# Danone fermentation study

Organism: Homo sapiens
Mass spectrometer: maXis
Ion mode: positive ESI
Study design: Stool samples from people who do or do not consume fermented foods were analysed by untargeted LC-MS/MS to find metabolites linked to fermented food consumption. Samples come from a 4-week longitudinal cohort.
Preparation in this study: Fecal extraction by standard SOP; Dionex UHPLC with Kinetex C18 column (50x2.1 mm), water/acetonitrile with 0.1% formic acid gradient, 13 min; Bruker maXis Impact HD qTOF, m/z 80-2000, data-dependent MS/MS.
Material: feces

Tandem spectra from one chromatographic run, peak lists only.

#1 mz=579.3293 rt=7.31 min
134.9846 6
145.0047 14
152.9940 14
161.0041 2
162.9796 13
170.9842 5
180.9894 53
188.9938 9
191.0119 4
198.9975 10
207.0052 6
216.9897 13
219.0077 4
219.0413 2
234.9995 54
237.0536 8
244.9835 19
262.9958 100
263.9964 9
281.0108 3
292.0619 3
293.1156 6
319.0571 8
320.0595 2
347.1161 3
349.1791 3
375.1193 6
393.1298 7
449.1956 30
450.1979 6
505.2551 30
506.2662 5
523.2637 15
524.2698 4
577.3744 3
579.3303 56

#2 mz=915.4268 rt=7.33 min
179.0666 4
259.0352 4
315.0978 12
321.9305 2
443.1801 3
471.1767 2
499.2418 6
500.2525 2
527.2388 4
545.2496 4
601.3104 100
602.3157 42
603.3191 8
677.9710 3
789.9897 5

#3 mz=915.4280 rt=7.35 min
179.0666 5
247.9304 3
259.0364 3
315.0977 8
471.1754 4
499.2481 3
527.2358 3
545.2491 3
601.3112 100
602.3157 35
603.3152 6
677.9796 3
789.9933 6

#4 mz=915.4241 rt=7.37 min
179.0659 3
247.9323 4
259.0354 5
315.1009 7
499.2418 4
527.2402 5
545.2484 4
565.9477 3
601.3111 100
602.3153 32
603.3172 7
604.3261 2
677.9785 3
789.9931 5

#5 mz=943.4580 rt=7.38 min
179.0632 4
259.0322 5
315.0981 10
316.1091 3
479.2621 2
481.2756 4
483.3759 2
485.3499 4
499.2585 3
527.2355 5
545.2438 7
601.3117 100
602.3154 33
603.3219 7
604.3245 3

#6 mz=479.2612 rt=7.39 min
107.0803 6
109.0997 4
115.9608 6
121.0987 10
123.1127 5
125.0961 5
127.0996 5
163.0713 5
165.0545 6
165.0971 4
167.1560 4
179.1496 5
185.1302 5
191.1390 5
191.1743 4
207.1027 5
221.0770 6
230.1418 5
241.1954 4
242.2854 6
277.2038 4
301.1722 4
314.2923 4
337.2053 5
361.1423 5
386.2266 4
410.2403 6
415.3268 6
423.1777 7
423.2068 17
456.0008 5
476.3622 8
477.2481 5
477.3202 11
477.3700 8
479.2623 100

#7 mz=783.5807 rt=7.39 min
131.0852 8
142.9479 8
158.9935 13
191.0321 8
245.1561 10
254.9504 10
266.1932 9
274.1835 10
279.8871 13
297.1773 9
337.1133 9
337.2484 9
355.2613 100
356.2696 17
356.8481 10
357.2794 35
373.2695 8
403.2526 10
445.2334 9
467.2638 13
489.7698 12
492.3434 8
510.5592 10
524.5021 9
560.4289 8
684.3906 8
711.5258 8
712.5505 10
715.4471 10
779.5345 14
780.5576 8
780.6121 9
781.0081 9
781.5026 8
782.0219 8
783.5746 10

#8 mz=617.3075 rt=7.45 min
114.1213 4
125.1241 4
175.1326 3
177.0291 3
179.0705 10
201.1559 3
249.1455 3
259.0356 4
269.1342 8
315.1008 4
316.0250 3
316.1095 3
323.0913 4
385.2758 3
389.1666 6
401.2827 5
411.3085 3
444.7049 3
459.1020 3
471.3515 3
486.5681 3
487.1583 3
515.2321 4
525.2725 3
543.2263 5
547.3210 4
561.2522 6
563.1213 3
563.2469 3
598.8974 3
613.3911 3
613.9152 8
614.4390 8
615.4382 5
615.4818 4
617.3068 100

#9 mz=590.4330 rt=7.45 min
79.0620 11
87.0429 14
99.0812 18
108.0845 18
115.0738 12
117.0893 100
118.0959 17
119.0901 11
157.1223 11
166.1266 23
175.1317 76
176.1293 11
179.1107 10
204.1557 38
228.0959 10
233.1738 47
245.1064 13
251.0465 10
253.0281 10
262.2017 10
291.2087 17
309.2329 13
379.2126 15
397.2169 24
419.2235 9
447.2140 18
460.2295 20
505.2310 10
533.2546 28
551.2669 10
573.4604 13
574.4006 10
575.5513 9
582.3652 10
587.3571 21
587.4238 21

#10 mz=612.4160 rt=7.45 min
115.0748 4
117.0892 8
131.0926 3
155.0689 4
167.1409 3
186.1189 10
207.0994 3
244.1642 7
261.1253 4
269.1329 3
273.1811 5
286.3083 5
293.2132 3
299.2689 3
302.1877 4
302.7165 4
331.2364 3
353.2072 4
447.1475 3
483.4798 3
487.3429 3
543.2287 4
593.4659 5
595.3384 6
599.4285 3
602.4198 5
609.3784 3
609.4158 9
609.8538 3
609.9225 8
610.4310 6
610.5750 3
612.4194 100

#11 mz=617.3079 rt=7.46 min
115.0744 4
121.1007 3
123.0462 3
167.0669 5
179.0683 9
196.1753 4
205.1119 4
242.0594 3
244.1653 4
259.0348 6
269.1308 10
272.1671 4
275.0289 4
315.0959 6
317.1765 4
329.2730 3
331.0877 4
347.2577 4
383.1675 4
389.1733 3
401.2864 4
405.1598 5
459.1188 3
501.4384 4
543.2277 8
544.2366 3
561.2324 3
562.2269 5
600.5041 3
607.3855 3
613.4132 4
613.9188 5
614.4353 10
615.3565 8
615.4251 10
617.3050 100

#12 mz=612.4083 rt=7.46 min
89.0574 3
99.0060 3
99.0785 4
113.1312 3
117.0159 3
117.0884 5
133.0938 4
175.1304 8
179.0699 3
186.1203 5
215.1420 4
269.1863 2
333.1110 3
337.0941 3
389.1718 4
443.3326 3
505.1842 3
517.2704 3
522.6962 3
551.3895 3
553.3730 2
595.3376 3
595.4875 3
601.9177 3
609.3332 5
609.3817 6
609.4299 4
609.9342 5
610.3385 4
610.4253 6
610.5812 4
612.4138 100

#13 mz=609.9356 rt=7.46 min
82.0749 27
89.0604 54
117.0879 66
163.0503 29
175.1399 34
178.1660 25
186.1225 100
193.1435 42
204.1502 24
209.0564 37
209.1544 26
215.1450 43
243.1203 28
244.1685 59
270.7160 25
273.1866 28
286.1305 26
301.1854 25
303.1627 25
311.2913 24
343.1779 30
389.2591 31
417.2357 52
430.0860 29
450.3270 25
454.3444 27
601.9229 35
603.4191 30
606.3404 25
607.4355 44
608.3549 29
609.9411 33

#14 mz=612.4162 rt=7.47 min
81.0295 6
87.0416 6
113.1332 4
115.0768 3
115.0961 4
117.0914 5
133.0894 5
172.1190 4
186.0666 4
186.1175 5
206.1395 4
209.0570 5
215.1435 4
244.1728 7
250.1593 4
255.1498 4
273.1856 4
279.1507 3
291.2103 4
302.2071 13
370.2402 4
389.2469 6
487.3251 4
553.2653 3
561.2286 4
593.4348 3
601.4150 4
601.9185 6
609.3333 11
609.4124 6
609.8196 5
610.3239 7
610.4553 15
612.4166 100

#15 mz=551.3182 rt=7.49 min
85.0983 1
121.1000 1
149.0566 1
173.1339 1
175.1132 2
178.0880 2
223.0572 1
265.1862 1
321.1624 2
382.2154 2
392.3317 1
398.7838 1
415.2550 2
419.1567 2
421.1768 3
422.1877 1
437.1770 1
449.2514 4
450.2494 1
450.3352 1
451.2647 3
451.5276 2
469.0579 1
477.2384 3
481.2522 1
495.2259 2
495.2567 3
528.8678 1
538.0084 2
538.5038 1
548.3504 2
548.4103 1
549.3029 14
549.4435 2
549.5699 1
551.3210 100

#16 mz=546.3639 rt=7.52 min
108.0829 5
117.0882 7
169.0485 6
177.0540 44
178.0588 14
179.0708 13
195.0676 7
205.0486 11
221.1152 6
223.0600 44
232.1549 5
241.0680 10
249.1476 8
251.0542 64
252.0578 24
269.0677 17
269.1414 6
279.1184 13
281.1406 5
297.1351 8
307.1198 12
325.1278 44
326.1333 10
337.1075 10
381.1927 100
382.1602 5
382.1956 19
455.2106 6
455.2618 29
456.2656 10
458.3448 6
477.2436 12
493.2330 5
543.3843 21
544.3854 14
546.3621 7

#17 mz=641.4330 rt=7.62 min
101.0547 4
117.0880 13
129.0699 4
175.1312 6
179.1778 5
186.1214 14
215.1525 10
216.1505 5
233.1736 7
255.1978 4
273.1977 4
284.2613 4
304.2067 4
311.2931 12
325.2010 8
326.1923 9
337.1053 11
365.1451 5
367.2169 4
423.3525 5
446.2345 4
476.3063 4
487.3206 4
577.0683 4
614.1649 6
618.0810 4
625.8331 5
630.4585 6
638.3976 4
638.5496 6
638.8746 5
638.9474 5
638.9705 6
639.4447 11
639.6141 5
641.4340 100

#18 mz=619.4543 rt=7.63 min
99.0812 17
108.0769 14
109.0999 15
115.0758 38
117.0716 16
117.0915 75
125.0001 16
146.1130 42
157.1169 16
165.0895 14
166.1239 23
175.1335 100
185.0105 15
204.1742 23
225.9730 20
233.1792 44
250.9093 16
253.1915 15
262.1960 36
273.2026 18
275.0960 15
317.1703 16
318.1740 18
349.1450 16
386.3839 14
439.3680 14
460.3666 18
570.8099 14
581.4471 18
605.3774 17
616.3649 22
616.4664 28
617.3223 45
617.4172 63
617.4692 24
617.5391 18

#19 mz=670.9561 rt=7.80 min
81.0305 5
101.0945 6
117.0906 18
138.0576 5
171.1192 4
175.1292 9
186.1243 5
215.1523 5
233.1803 5
273.2096 5
313.1939 6
313.3141 5
320.9271 4
337.0965 5
341.2426 4
344.2218 4
355.2935 4
365.1281 5
365.1531 5
367.1108 4
371.2445 6
423.2621 4
471.3544 4
551.4020 4
583.9069 4
654.5602 6
660.0034 4
663.4224 4
667.5116 12
667.9765 15
668.3754 4
668.4737 9
668.5176 15
669.0018 5
669.4338 6
670.9606 100

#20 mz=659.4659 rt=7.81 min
108.0876 9
115.0733 12
117.0914 100
124.9348 10
133.9638 9
143.0065 9
157.1206 10
175.1325 57
179.0320 8
186.0924 10
186.1254 42
233.1715 42
244.1658 36
255.1535 10
262.1651 10
265.1906 11
273.1864 15
291.2181 14
326.3194 12
337.0943 13
337.7868 10
360.2534 9
392.1013 10
456.3497 9
487.3099 13
493.2613 8
503.3207 11
593.4410 10
619.4099 9
643.4406 21
657.4531 25
657.5024 12
659.4641 17

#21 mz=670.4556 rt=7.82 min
117.0897 7
118.0958 2
139.0626 3
157.1232 2
175.1394 3
177.0934 3
186.1277 4
203.1286 3
215.1391 5
217.1983 2
231.1536 3
233.1699 4
247.2144 3
255.1548 4
273.1993 4
277.1966 2
302.6996 2
357.2871 3
365.1361 2
366.0907 2
366.1402 2
429.9394 3
564.3742 4
621.4263 3
648.3084 2
659.4647 4
667.4428 5
667.4839 6
667.5135 7
667.9174 3
667.9893 5
668.3408 5
668.3962 3
668.4910 7
670.4563 100

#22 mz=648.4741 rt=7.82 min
101.0958 5
108.0871 5
111.0770 5
117.0678 10
117.0897 42
137.1073 18
147.8132 8
151.0085 5
157.1192 8
158.1063 5
163.1148 6
166.1238 5
175.1315 45
195.1517 5
204.1562 12
233.1736 23
234.1848 7
243.2095 5
256.1795 6
262.1944 16
291.7144 5
311.2906 5
321.1365 5
336.1055 5
337.1045 100
337.1787 5
338.1049 16
440.3622 6
465.3414 6
475.2592 7
523.3847 5
638.9077 6
641.8933 5
643.4196 5
645.4775 6
646.9249 5

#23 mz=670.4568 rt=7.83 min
99.0784 2
101.0936 4
117.0913 12
157.1248 2
175.1340 6
186.1259 3
215.1429 5
235.1564 2
244.1618 4
255.1545 2
273.1812 4
274.1953 2
291.2187 2
302.2068 4
325.2041 2
333.1998 2
360.2583 2
365.1329 5
389.2449 3
447.3004 2
505.3459 2
508.0305 2
659.4586 4
659.9169 2
659.9705 4
663.1229 2
663.4160 4
667.4351 2
667.5132 13
667.9762 12
668.4871 12
670.4581 100

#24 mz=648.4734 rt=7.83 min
87.0421 6
99.0817 7
101.0968 11
108.0836 21
117.0895 34
118.0929 5
137.0926 4
137.1097 6
146.1128 6
173.0806 3
175.1319 24
177.1192 3
204.1551 6
233.1751 21
251.1840 3
264.2702 4
274.2196 3
291.2130 6
292.2278 4
308.1597 4
336.6566 4
337.1045 100
338.1121 19
347.2430 4
349.2523 6
359.3210 4
386.1449 3
447.3055 3
502.1534 3
524.3822 4
541.4009 7
628.4313 4
631.4445 3
642.4103 8
645.4830 7
645.8717 3

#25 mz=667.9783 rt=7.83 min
81.0335 33
117.0897 100
134.1138 26
161.0589 27
175.1333 59
176.1338 31
186.1221 65
215.1598 45
233.1714 71
244.1687 30
273.1899 76
279.2253 32
302.2090 84
302.7081 28
311.7086 25
313.2009 31
326.1992 34
331.2069 33
331.2342 46
365.1331 50
390.2682 26
398.7845 28
401.2809 28
407.3020 42
447.2807 35
505.2860 25
505.3455 25
629.4147 28
649.4790 26
659.4665 84
659.9655 60
660.4236 29
664.4129 30
665.4360 88
667.9798 76

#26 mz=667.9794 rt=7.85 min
81.0301 34
109.0895 23
117.0914 100
133.0880 27
176.1393 49
233.1772 58
244.1650 43
270.1983 23
273.1901 64
302.2055 45
311.2924 35
314.2510 32
325.2008 26
337.1082 22
338.1068 25
355.2841 24
357.2638 62
366.1489 24
386.2224 30
408.3042 21
440.2967 23
503.3330 25
505.3376 23
546.3898 30
563.3051 26
659.4624 23
659.9892 21
664.5854 23
665.4076 34
665.4481 57
665.4915 37
666.3786 29
666.4289 48

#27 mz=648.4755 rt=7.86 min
81.0682 3
87.0422 9
108.0851 7
115.0760 10
117.0901 55
133.0816 6
137.1048 7
146.1088 4
157.1235 11
159.1318 5
164.1408 3
166.1252 18
175.1313 33
176.1441 5
195.1480 5
204.1503 10
204.1736 6
215.1623 7
231.1609 5
233.1742 37
262.1939 10
291.1889 11
291.2243 8
291.7009 5
329.2402 3
337.1040 100
338.1115 8
350.2773 4
351.2599 6
367.2661 4
512.3061 4
571.8302 4
623.0018 3
628.3835 3
645.4539 7
646.4688 7

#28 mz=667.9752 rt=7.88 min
99.0789 22
117.0916 33
119.0911 13
157.1049 18
166.1308 16
175.1355 21
176.1363 13
204.9860 14
215.1483 31
233.1671 20
242.1915 15
244.1667 37
251.1775 14
273.1810 61
291.2142 17
302.7036 21
327.2082 15
328.7704 19
331.7385 18
357.2724 45
360.2391 20
365.1349 20
367.1401 15
389.2514 26
429.2831 18
447.2897 23
545.3575 15
563.3724 17
564.3787 14
642.5476 15
659.4644 23
659.9625 18
664.4614 15
665.4341 88
666.4500 33
667.9808 100

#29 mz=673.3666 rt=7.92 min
77.0580 3
156.1032 3
218.0806 2
221.1182 3
231.0712 6
242.2849 3
283.0301 3
337.0981 7
351.1421 3
359.0851 3
365.2747 3
373.2316 3
407.2024 20
408.2040 3
423.2091 4
450.1946 3
487.1603 3
499.2459 3
507.2347 3
536.3905 3
543.2267 3
593.3303 3
617.2968 3
619.5093 4
629.2459 3
663.4188 4
669.4512 6
669.9411 12
670.2825 4
670.4558 75
670.8889 8
670.9606 72
671.2970 4
671.4631 40
671.8265 4
673.3683 100

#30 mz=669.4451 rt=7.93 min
87.0430 12
97.0619 13
115.0755 13
117.0934 9
125.0921 7
134.1029 9
141.0200 9
156.0934 8
175.1311 15
185.1115 7
185.2314 8
189.1687 9
215.1446 13
241.1163 7
283.2609 7
288.2758 9
315.1255 8
331.2289 8
357.2553 11
365.1377 15
393.1515 7
505.3331 21
577.3083 11
603.4108 9
617.2828 12
621.3463 8
621.4167 7
633.7074 8
659.9702 8
665.4742 9
666.4466 23
666.9597 11
667.3734 10
667.4405 8
667.4976 14
669.4501 100

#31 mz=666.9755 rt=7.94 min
84.0779 17
108.0856 21
117.0926 20
149.0548 19
175.1454 28
182.1144 19
195.7800 18
203.1799 23
221.1486 17
224.2436 21
225.0751 21
233.1707 20
237.1180 17
241.1080 17
243.1553 32
267.1916 20
279.0507 17
310.2773 17
341.3080 17
356.2800 18
357.2602 45
365.1345 29
389.2545 23
438.2213 23
486.2664 21
523.4724 21
617.3206 18
619.3651 17
661.6584 17
663.4569 40
664.3310 17
664.3782 18
664.9888 18
665.4366 100

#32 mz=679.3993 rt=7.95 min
118.0970 5
144.9944 4
149.0193 4
156.8978 4
157.1228 6
164.9363 5
169.1251 4
173.1316 4
175.1312 7
175.1537 5
199.1267 4
208.1092 5
219.1266 4
242.2808 4
243.2256 4
311.1708 4
334.8268 5
337.1046 51
338.1036 21
347.1854 4
365.1366 100
366.1394 14
367.1392 4
391.2664 6
482.1852 5
600.2542 5
622.2988 4
623.3469 6
636.8879 6
661.5272 6
663.4561 6
677.3669 9
677.4058 7
677.4827 7
677.6329 4
679.4074 43

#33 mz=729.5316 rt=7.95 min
85.1027 32
161.0960 34
168.1082 47
186.1283 44
204.1507 48
219.2091 40
221.1529 35
232.1313 42
255.1279 36
257.1360 38
258.1877 35
275.1592 32
276.7113 44
303.1684 42
335.1984 48
335.2314 39
339.2518 34
343.2575 34
350.2568 34
357.2096 45
365.1471 51
371.1641 35
372.2681 38
420.2121 34
485.7539 35
589.4403 51
603.4230 32
689.4664 32
694.5176 55
709.4424 34
715.5095 32
725.4759 84
725.8362 82
726.4008 44
726.4918 100
727.4164 62

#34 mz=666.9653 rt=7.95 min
99.0783 15
117.0892 12
128.1425 12
133.0846 24
135.0750 12
168.0900 13
173.1202 12
175.1400 11
190.1172 12
243.1599 28
271.1761 14
273.1084 13
279.0690 11
282.2800 12
323.0818 13
325.2060 15
333.2066 16
344.2002 10
347.2591 11
355.2906 10
365.1326 13
366.1339 21
387.2407 14
388.2310 17
429.2491 12
523.4840 11
622.4097 11
655.4366 11
660.4858 10
664.3737 26
664.5072 12
664.8858 15
665.3914 20
665.4340 100

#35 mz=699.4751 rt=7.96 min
87.0452 14
101.0668 6
117.0897 18
135.0987 6
140.1054 5
175.1456 7
209.1080 5
209.1572 6
215.1462 11
233.1733 8
234.8244 7
293.0606 9
295.0805 7
306.2814 17
309.2082 6
325.1466 6
337.1105 9
377.1216 8
401.2332 7
405.2172 8
418.3072 8
441.3476 7
493.2715 7
512.2841 5
533.3575 6
542.4096 7
562.3921 8
688.4260 6
692.1426 8
692.4296 6
693.4597 6
697.0005 18
697.4960 10
699.4791 100

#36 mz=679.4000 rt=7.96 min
93.1303 4
99.0751 3
101.0968 3
108.0820 4
117.0894 30
121.1003 4
146.1074 4
151.1122 4
153.0489 4
166.1211 3
175.1390 14
177.0143 3
209.1163 4
219.0462 4
233.1723 4
243.2118 5
266.2355 5
323.7370 4
335.1327 4
337.1047 46
337.2603 6
338.1171 5
357.2800 7
365.1374 100
366.1398 23
373.2782 4
387.2283 4
388.2501 3
491.3478 3
556.2433 3
603.3328 5
676.3682 5
677.4031 11
677.4527 10
677.6556 4
679.3989 62

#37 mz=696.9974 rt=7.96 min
83.0456 94
103.0744 86
105.0311 48
113.0231 52
117.0884 50
125.0210 52
203.0682 50
219.1361 62
234.1366 62
242.2893 80
244.1608 90
257.1820 74
273.1984 100
302.1923 60
306.2824 74
309.2869 74
323.2227 52
328.8748 54
337.1018 86
357.2875 86
407.3078 64
410.4894 52
415.2190 48
419.2216 52
441.1460 56
570.4791 74
595.3500 72
597.1834 48
603.4371 72
686.5214 54
688.4849 90
693.4806 56
695.3710 50
696.9905 60

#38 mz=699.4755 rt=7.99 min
117.0889 10
133.0845 4
157.1016 3
175.1336 7
186.1274 5
189.1418 3
215.1439 4
226.1346 2
233.1808 6
244.1687 7
264.1525 3
273.1899 6
298.1630 2
306.2773 3
331.1830 3
338.1102 3
374.2609 2
388.2431 3
389.2490 3
418.7898 3
459.3259 4
462.3210 3
505.3345 4
542.9700 3
545.3943 3
579.5524 3
601.4194 2
670.5381 3
679.6224 3
688.4881 3
688.9929 8
696.9995 9
697.4291 9
697.5020 21
699.4769 100

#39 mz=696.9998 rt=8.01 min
81.0294 31
87.0428 29
101.0936 19
117.0887 38
175.1304 57
215.1460 54
216.1542 22
242.1929 23
243.9332 21
244.1544 48
255.1582 23
270.7106 33
273.1792 21
291.2197 19
302.2079 23
313.1927 24
331.2228 28
389.2495 23
407.2952 21
425.3331 24
447.2862 20
505.3454 56
563.3857 26
564.3752 25
601.1637 20
621.4142 19
662.4843 19
687.3534 28
688.9887 50
693.5254 22
694.5296 20
695.4787 28
696.9973 100

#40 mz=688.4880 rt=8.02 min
81.0292 8
99.0776 18
101.0914 10
108.0857 9
117.0899 100
118.0921 9
175.1299 49
176.1207 17
186.1256 49
215.1434 53
233.1768 27
242.1854 8
244.1676 68
255.1626 11
291.2171 30
293.2087 9
302.2074 21
331.2037 10
331.7404 9
349.2549 9
371.2391 9
389.2474 14
389.2847 9
447.2945 25
561.3866 8
563.3778 13
564.3720 9
621.4169 15
661.4481 8
684.6260 10
685.4763 9
685.5182 20
686.4886 18
686.9742 8
